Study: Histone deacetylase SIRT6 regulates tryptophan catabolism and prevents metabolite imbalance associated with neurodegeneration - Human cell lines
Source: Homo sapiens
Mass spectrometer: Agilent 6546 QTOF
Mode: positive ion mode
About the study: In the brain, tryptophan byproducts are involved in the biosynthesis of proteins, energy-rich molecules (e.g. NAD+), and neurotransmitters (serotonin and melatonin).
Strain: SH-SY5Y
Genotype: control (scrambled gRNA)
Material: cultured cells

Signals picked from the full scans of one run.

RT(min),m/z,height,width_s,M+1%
8.01,761.193,1.2e6,5,38
8.01,783.174,2.8e5,5,39
8.01,160.043,1.9e5,5,-
8.07,194.081,1.9e6,5,12
8.07,216.063,7.2e5,5,12
8.07,933.001,2.1e5,19,-
8.09,991.250,3.5e5,19,4
8.09,991.188,3.2e5,19,-
8.09,991.313,3.1e5,19,8
8.09,991.125,2.9e5,19,-
8.09,991.376,2.8e5,19,10
8.09,277.118,2.5e5,5,18
8.09,991.438,2.4e5,19,15
8.09,991.062,2.2e5,19,62
8.09,932.942,1.9e5,19,-
8.09,933.060,1.9e5,19,8
8.09,174.112,1.8e5,6,-
8.09,933.119,1.7e5,20,-
8.09,932.883,1.6e5,19,-
8.09,990.999,1.6e5,19,125
8.20,272.131,1.3e6,6,15
8.24,204.123,2.8e5,10,11
8.28,260.185,3.4e5,6,18
8.34,321.598,8.8e5,5,30
8.34,642.188,2.1e5,5,34
8.37,198.127,1.3e6,5,16
8.41,291.116,2.4e5,5,25
8.45,130.159,7.6e5,6,9
8.51,515.168,6.7e5,11,26
8.53,64.026,2.9e5,123,-
8.62,309.127,4.8e6,6,19
8.62,355.063,3.7e6,6,24
8.62,331.108,4.6e5,6,19
8.62,377.045,3.8e5,5,23
8.62,238.107,2.0e5,5,-
8.64,352.132,2.5e5,6,-
8.68,353.118,1.9e7,6,19
8.68,375.098,1.4e6,8,20
8.68,335.105,7.3e5,5,19
8.68,727.206,4.6e5,5,38
8.68,705.224,4.3e5,4,39
8.68,391.072,2.0e5,6,22
8.68,356.116,1.8e5,8,18
8.76,140.068,1.7e5,18,8
8.85,218.211,2.7e5,5,15
8.87,486.135,4.8e5,5,26
8.99,185.115,1.3e7,5,9
8.99,163.133,4.1e6,5,9
8.99,180.159,6.6e5,5,9
8.99,107.070,4.5e5,5,-
8.99,201.088,2.5e5,5,-
8.99,89.060,1.6e5,5,-
9.01,160.042,4.5e5,5,-
9.01,357.087,4.1e5,5,20
9.01,335.105,3.4e5,5,23
9.18,351.100,2.1e5,5,-
9.18,197.115,1.8e5,6,12
9.22,229.141,3.4e5,5,-
9.26,186.221,2.8e5,6,13
9.35,241.069,8.9e6,5,10
9.35,159.065,2.8e6,5,8
9.35,236.113,2.1e6,5,11
9.35,257.042,7.6e5,6,11
9.35,299.026,3.2e5,6,11
9.35,309.055,2.8e5,6,13
9.35,459.145,2.3e5,5,24
9.37,456.127,1.6e7,5,22
9.37,478.107,1.2e6,5,24
9.37,933.225,5.1e5,5,46
9.41,273.167,2.0e5,5,-
9.41,205.060,1.7e5,5,-
9.41,246.094,1.6e5,9,-
9.47,207.099,3.7e5,6,12
9.87,246.242,1.7e5,5,-
9.89,144.138,3.7e5,5,-
9.95,528.179,6.6e5,5,28
9.95,550.161,4.6e5,5,28
9.95,353.116,1.6e5,5,19
10.08,367.132,2.6e5,5,24
10.08,687.214,2.4e5,6,37
10.20,335.107,1.6e7,5,17
10.20,357.089,1.4e7,5,16
10.20,691.188,1.3e7,5,37
10.20,160.043,4.8e6,5,8
10.20,176.070,1.3e6,5,11
10.20,373.061,1.2e6,6,20
10.20,494.141,1.2e6,5,27
10.20,352.132,1.1e6,5,17
10.20,380.163,6.8e5,6,21
10.20,510.169,6.2e5,5,-
10.20,669.204,4.5e5,5,37
10.20,713.167,4.3e5,5,38
10.20,707.159,1.9e5,5,-
10.31,528.179,2.0e5,6,31
10.37,266.172,5.4e5,5,15
10.37,244.190,4.7e5,5,16
10.43,144.138,1.8e5,6,-
10.52,246.152,1.6e5,6,13
10.62,140.068,1.9e5,132,-
10.73,279.039,2.3e5,5,-
10.75,299.110,2.4e5,5,15
10.77,274.273,2.0e5,6,22
10.81,213.146,6.0e5,6,12
10.81,191.164,1.6e5,6,12
10.87,290.268,1.8e5,5,22
10.98,343.295,4.1e5,5,23
11.14,345.086,4.2e5,5,24
11.14,207.135,3.2e5,6,14
11.21,227.125,2.8e5,6,12
11.23,260.167,2.2e5,6,16
11.31,230.248,1.4e7,6,14
11.31,459.488,7.8e5,5,31
11.48,158.154,1.9e6,6,10
11.48,272.258,4.5e5,5,18
11.50,172.170,4.4e6,5,12
11.62,158.154,1.4e6,5,11
11.71,271.188,2.8e5,6,-
11.75,657.234,2.0e5,175,-
11.98,309.130,5.9e5,5,16
12.04,172.169,5.6e5,5,13
12.06,374.326,1.8e5,5,31
12.19,258.279,4.3e6,6,20
12.25,304.299,2.9e5,6,27
12.35,228.196,2.4e5,5,14
12.44,398.242,5.9e6,5,23
12.44,393.286,5.2e6,5,24
12.44,421.317,4.5e6,5,27
12.44,773.493,2.7e6,5,48
12.44,376.259,1.6e6,5,25
12.44,768.537,5.2e5,5,48
12.44,414.215,4.6e5,5,25
12.44,796.568,3.0e5,5,50
12.44,789.466,1.8e5,5,-
12.56,460.269,2.7e5,5,31
12.56,437.193,1.7e5,5,-
12.63,91.505,2.7e5,150,-
12.69,186.185,7.4e5,5,12
12.73,209.190,1.5e6,10,16
12.73,90.507,6.5e5,155,-
12.73,191.179,5.6e5,10,15
12.73,153.127,2.8e5,10,13
12.73,135.117,2.1e5,10,10
12.75,241.177,1.6e5,5,-
12.86,402.357,7.0e5,5,26
12.92,111.020,1.9e5,148,-
13.00,286.310,1.6e5,8,23
13.02,428.373,3.1e5,5,28
13.09,284.331,8.7e5,8,20
13.21,170.096,1.7e5,5,17
13.23,326.378,3.7e5,6,26
13.23,65.019,1.6e5,515,-
13.38,214.216,7.8e5,6,15
13.54,64.026,3.4e5,291,-
13.54,430.388,3.3e5,6,30
13.61,64.016,6.4e6,509,-
13.75,312.362,5.7e5,9,24
13.80,370.201,2.5e5,5,29
13.80,347.125,2.4e5,5,26
13.92,313.234,1.7e5,13,21
14.05,243.135,1.8e5,15,20
14.13,235.169,2.5e5,5,18
14.15,790.558,1.7e5,197,-
14.17,572.436,1.6e5,6,35
14.19,140.068,3.9e5,122,-
14.21,528.410,1.8e5,5,35
14.25,484.384,1.8e5,6,29
14.32,445.313,2.0e5,6,25
14.34,401.287,2.5e5,6,25
14.34,105.042,1.7e5,485,-
14.38,357.261,2.0e5,6,24
14.53,219.174,1.7e5,5,-
14.55,281.172,1.7e6,6,17
14.55,259.190,4.7e5,6,17
14.55,304.248,3.3e5,6,19
14.61,101.071,2.1e5,145,-
14.65,60.044,3.8e5,306,-
14.71,301.141,4.1e5,6,19
14.71,144.982,3.8e5,145,5
14.71,279.159,2.4e5,6,20
14.71,324.217,2.1e5,6,22
14.71,124.087,1.6e5,129,-
14.82,90.977,1.7e5,150,-
14.84,256.263,3.9e5,5,19
14.86,270.243,1.3e6,8,18
14.86,252.232,2.0e5,8,22
15.13,575.885,1.7e5,6,67
15.19,553.872,2.8e5,5,58
15.24,531.859,4.3e5,5,55
15.24,534.337,2.5e5,5,59
15.24,529.381,2.2e5,5,57
15.30,425.214,6.3e5,6,23
15.30,509.846,5.9e5,6,57
15.30,448.290,4.3e5,6,25
15.30,512.323,3.4e5,6,54
15.30,507.368,2.7e5,6,60
15.34,487.833,9.0e5,5,53
15.34,490.310,5.1e5,5,56
15.34,485.355,3.9e5,5,52
15.34,709.514,3.5e5,55,26
15.34,952.676,2.3e5,5,52
